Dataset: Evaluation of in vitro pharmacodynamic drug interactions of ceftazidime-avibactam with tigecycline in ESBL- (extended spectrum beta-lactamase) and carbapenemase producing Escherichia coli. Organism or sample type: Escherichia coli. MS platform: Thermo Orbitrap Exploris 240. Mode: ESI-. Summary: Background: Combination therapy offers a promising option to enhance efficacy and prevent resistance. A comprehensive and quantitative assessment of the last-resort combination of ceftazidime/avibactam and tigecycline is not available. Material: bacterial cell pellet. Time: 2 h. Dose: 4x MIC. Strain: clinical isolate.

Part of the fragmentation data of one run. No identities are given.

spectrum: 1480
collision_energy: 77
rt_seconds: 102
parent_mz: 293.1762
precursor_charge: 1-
peak_mz: [221.155, 220.147, 236.106, 293.180, 192.116, 71.014, 96.961, 236.076, 218.095, 79.958]
y: [999, 574, 572, 65, 57, 52, 52, 33, 28, 23]

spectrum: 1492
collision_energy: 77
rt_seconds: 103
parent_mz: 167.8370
peak_mz: [132.868, 167.837, 100.263, 49.118, 122.836, 45.402, 78.807, 57.543, 133.637]
y: [999, 91, 32, 32, 30, 30, 29, 29, 27]

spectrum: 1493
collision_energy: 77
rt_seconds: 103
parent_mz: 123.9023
peak_mz: [123.902, 41.015, 82.041]
y: [999, 65, 24]

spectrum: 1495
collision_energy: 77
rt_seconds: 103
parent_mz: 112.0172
peak_mz: [41.999, 43.002, 42.996]
y: [999, 335, 107]

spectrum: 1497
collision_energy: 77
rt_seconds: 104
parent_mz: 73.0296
peak_mz: [73.030]
y: [999]

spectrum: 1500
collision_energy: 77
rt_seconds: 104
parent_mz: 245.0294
peak_mz: [111.020, 57.570, 231.510, 66.422, 182.899, 174.970, 195.410]
y: [999, 139, 127, 124, 116, 115, 113]

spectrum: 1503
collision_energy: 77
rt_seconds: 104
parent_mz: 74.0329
peak_mz: [74.033, 69.037]
y: [999, 61]

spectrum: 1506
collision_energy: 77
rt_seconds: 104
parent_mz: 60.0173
peak_mz: [60.017, 59.985, 59.014]
y: [999, 6, 5]

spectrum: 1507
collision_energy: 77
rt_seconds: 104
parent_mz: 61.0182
peak_mz: [61.018]
y: [999]

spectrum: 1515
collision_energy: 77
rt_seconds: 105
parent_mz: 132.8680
peak_mz: [132.868, 106.041, 65.015, 89.980]
y: [999, 16, 10, 9]

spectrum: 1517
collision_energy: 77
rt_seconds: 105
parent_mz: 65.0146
peak_mz: [65.015, 64.007]
y: [999, 28]

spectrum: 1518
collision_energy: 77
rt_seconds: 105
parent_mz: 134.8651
peak_mz: [134.866, 99.926, 41.825, 79.498]
y: [999, 42, 11, 10]

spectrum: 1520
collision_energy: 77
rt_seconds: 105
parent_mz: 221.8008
peak_mz: [123.902, 221.800, 91.969]
y: [999, 86, 51]

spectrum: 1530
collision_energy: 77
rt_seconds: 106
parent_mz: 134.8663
peak_mz: [134.866, 99.926, 44.363]
y: [999, 42, 11]

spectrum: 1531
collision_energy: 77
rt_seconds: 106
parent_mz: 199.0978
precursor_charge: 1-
peak_mz: [155.108, 136.862, 81.829, 144.225]
y: [999, 357, 327, 317]

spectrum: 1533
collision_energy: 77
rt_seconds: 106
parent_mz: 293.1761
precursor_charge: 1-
peak_mz: [221.155, 236.106, 220.147, 192.116, 71.014, 293.179, 96.961, 218.095, 193.160]
y: [999, 659, 465, 68, 52, 45, 27, 25, 24]

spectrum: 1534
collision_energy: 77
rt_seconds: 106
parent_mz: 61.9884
peak_mz: [61.988, 45.994]
y: [999, 71]

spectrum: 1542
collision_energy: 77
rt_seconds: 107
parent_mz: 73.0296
peak_mz: [73.030]
y: [999]

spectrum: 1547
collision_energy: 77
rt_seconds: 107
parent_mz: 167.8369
peak_mz: [132.868, 167.837, 111.504, 54.722, 103.822, 44.257, 52.956]
y: [999, 83, 49, 43, 42, 34, 33]

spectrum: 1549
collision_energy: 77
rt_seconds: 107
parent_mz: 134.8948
peak_mz: [134.895, 99.926, 95.011]
y: [999, 109, 36]

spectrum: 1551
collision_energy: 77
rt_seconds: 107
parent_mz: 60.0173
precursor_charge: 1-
peak_mz: [60.017]
y: [999]

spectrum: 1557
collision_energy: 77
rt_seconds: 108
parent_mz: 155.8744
peak_mz: [57.976, 155.875, 69.121, 40.768, 63.679, 75.512, 59.334, 55.925]
y: [999, 506, 51, 48, 47, 47, 45, 44]

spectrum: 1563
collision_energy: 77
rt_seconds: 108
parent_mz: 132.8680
peak_mz: [132.868, 95.002]
y: [999, 10]

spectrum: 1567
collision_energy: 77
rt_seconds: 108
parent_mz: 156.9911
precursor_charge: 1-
peak_mz: [59.014, 112.923, 43.926]
y: [999, 245, 128]

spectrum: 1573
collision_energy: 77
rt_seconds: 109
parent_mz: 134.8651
peak_mz: [134.866, 99.926, 64.959]
y: [999, 44, 8]

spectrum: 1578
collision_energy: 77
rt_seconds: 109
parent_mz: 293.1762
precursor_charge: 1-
peak_mz: [221.155, 236.106, 220.147, 192.116, 71.014, 293.178, 193.161, 96.960, 274.881]
y: [999, 602, 455, 58, 51, 36, 31, 26, 26]

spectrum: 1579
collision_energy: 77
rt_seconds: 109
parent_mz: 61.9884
peak_mz: [61.988, 45.994]
y: [999, 79]

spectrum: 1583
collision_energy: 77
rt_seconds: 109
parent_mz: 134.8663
peak_mz: [134.866, 99.926, 46.075]
y: [999, 29, 7]

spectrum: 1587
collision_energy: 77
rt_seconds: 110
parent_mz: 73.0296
peak_mz: [73.030]
y: [999]

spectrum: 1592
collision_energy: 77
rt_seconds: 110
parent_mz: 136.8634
peak_mz: [136.863, 92.977, 59.014, 90.966]
y: [999, 28, 26, 25]

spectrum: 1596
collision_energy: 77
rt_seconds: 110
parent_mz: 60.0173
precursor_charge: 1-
peak_mz: [60.017]
y: [999]

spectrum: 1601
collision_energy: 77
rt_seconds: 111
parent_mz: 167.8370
peak_mz: [132.868, 167.837, 149.987, 50.898]
y: [999, 105, 35, 33]

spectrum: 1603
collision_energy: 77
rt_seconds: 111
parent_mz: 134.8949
peak_mz: [134.895, 99.926]
y: [999, 96]

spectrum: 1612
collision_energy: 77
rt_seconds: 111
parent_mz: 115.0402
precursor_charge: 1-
peak_mz: [115.040, 59.014]
y: [999, 731]

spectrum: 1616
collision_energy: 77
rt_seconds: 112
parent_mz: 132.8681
peak_mz: [132.868, 86.983]
y: [999, 7]

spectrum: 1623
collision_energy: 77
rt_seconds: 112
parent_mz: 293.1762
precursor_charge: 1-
peak_mz: [221.155, 236.106, 220.147, 71.014, 192.116, 293.179, 193.160, 274.882, 236.075]
y: [999, 671, 475, 60, 55, 45, 31, 29, 21]

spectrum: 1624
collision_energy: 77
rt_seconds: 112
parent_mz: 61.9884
peak_mz: [61.988, 45.994]
y: [999, 81]

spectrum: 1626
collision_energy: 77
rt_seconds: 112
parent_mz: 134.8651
peak_mz: [134.866, 99.926, 87.911]
y: [999, 36, 7]

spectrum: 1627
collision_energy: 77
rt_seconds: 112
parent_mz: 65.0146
peak_mz: [65.015]
y: [999]

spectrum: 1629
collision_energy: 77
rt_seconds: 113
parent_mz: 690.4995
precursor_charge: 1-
peak_mz: [255.233, 253.218, 254.221, 78.959, 256.237, 140.012, 257.240, 196.038]
y: [999, 274, 255, 195, 108, 67, 37, 33]

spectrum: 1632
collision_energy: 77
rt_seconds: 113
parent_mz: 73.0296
peak_mz: [73.030]
y: [999]

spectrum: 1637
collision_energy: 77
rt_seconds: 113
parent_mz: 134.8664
peak_mz: [134.866, 99.926]
y: [999, 28]

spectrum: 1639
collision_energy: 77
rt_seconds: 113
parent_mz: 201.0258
peak_mz: [59.014, 48.653, 157.037, 49.683, 65.210]
y: [999, 64, 63, 61, 55]

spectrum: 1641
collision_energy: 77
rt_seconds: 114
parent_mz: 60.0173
peak_mz: [60.017]
y: [999]

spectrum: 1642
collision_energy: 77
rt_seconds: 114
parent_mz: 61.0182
peak_mz: [61.018]
y: [999]

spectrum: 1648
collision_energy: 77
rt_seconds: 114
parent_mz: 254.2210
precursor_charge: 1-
peak_mz: [254.221, 183.557, 205.552, 68.474, 54.433]
y: [999, 203, 173, 164, 156]

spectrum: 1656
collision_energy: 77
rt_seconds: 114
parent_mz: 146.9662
peak_mz: [61.988, 45.320, 43.694, 54.543, 101.951, 73.511]
y: [999, 61, 61, 61, 50, 48]

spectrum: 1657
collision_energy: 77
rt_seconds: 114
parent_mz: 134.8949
peak_mz: [134.895, 99.926]
y: [999, 169]

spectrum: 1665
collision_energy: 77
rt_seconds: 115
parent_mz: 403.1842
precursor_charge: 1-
peak_mz: [61.988, 340.189, 51.715, 143.635]
y: [999, 439, 187, 171]

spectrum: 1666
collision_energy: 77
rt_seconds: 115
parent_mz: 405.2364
peak_mz: [61.988, 57.341]
y: [999, 130]

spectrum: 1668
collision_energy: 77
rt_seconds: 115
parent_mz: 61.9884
peak_mz: [61.988, 45.994]
y: [999, 62]

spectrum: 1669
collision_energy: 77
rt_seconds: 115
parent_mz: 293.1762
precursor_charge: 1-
peak_mz: [221.155, 236.106, 220.147, 71.014, 192.116, 293.180, 193.161, 96.960, 236.075, 274.881]
y: [999, 591, 512, 76, 74, 44, 35, 26, 25, 24]

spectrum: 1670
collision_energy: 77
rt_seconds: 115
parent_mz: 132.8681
peak_mz: [132.868, 129.282, 103.883]
y: [999, 10, 10]

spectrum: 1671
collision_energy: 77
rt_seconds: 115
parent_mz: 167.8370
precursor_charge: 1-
peak_mz: [132.868, 167.837, 137.582, 50.893, 52.873, 109.533, 94.742, 64.435]
y: [999, 120, 40, 38, 36, 36, 33, 33]

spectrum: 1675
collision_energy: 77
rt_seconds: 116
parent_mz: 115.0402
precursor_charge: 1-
peak_mz: [115.041, 71.051, 109.041, 67.954, 73.041]
y: [999, 709, 299, 289, 274]

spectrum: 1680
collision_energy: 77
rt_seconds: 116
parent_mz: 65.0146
peak_mz: [65.015, 44.477]
y: [999, 18]

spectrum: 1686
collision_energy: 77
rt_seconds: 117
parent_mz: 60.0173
peak_mz: [60.017]
y: [999]

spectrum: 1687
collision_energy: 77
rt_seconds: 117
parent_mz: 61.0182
peak_mz: [61.018, 51.082]
y: [999, 6]

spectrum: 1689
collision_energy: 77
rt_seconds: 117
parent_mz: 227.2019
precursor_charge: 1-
peak_mz: [227.202]
y: [999]

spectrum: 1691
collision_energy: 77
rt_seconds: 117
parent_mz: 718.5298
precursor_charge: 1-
peak_mz: [253.218, 255.233, 78.959, 152.996, 281.249, 283.257, 343.765, 171.008, 282.253, 227.200, 253.184, 707.807]
y: [999, 423, 269, 119, 55, 35, 33, 30, 29, 24, 22, 21]
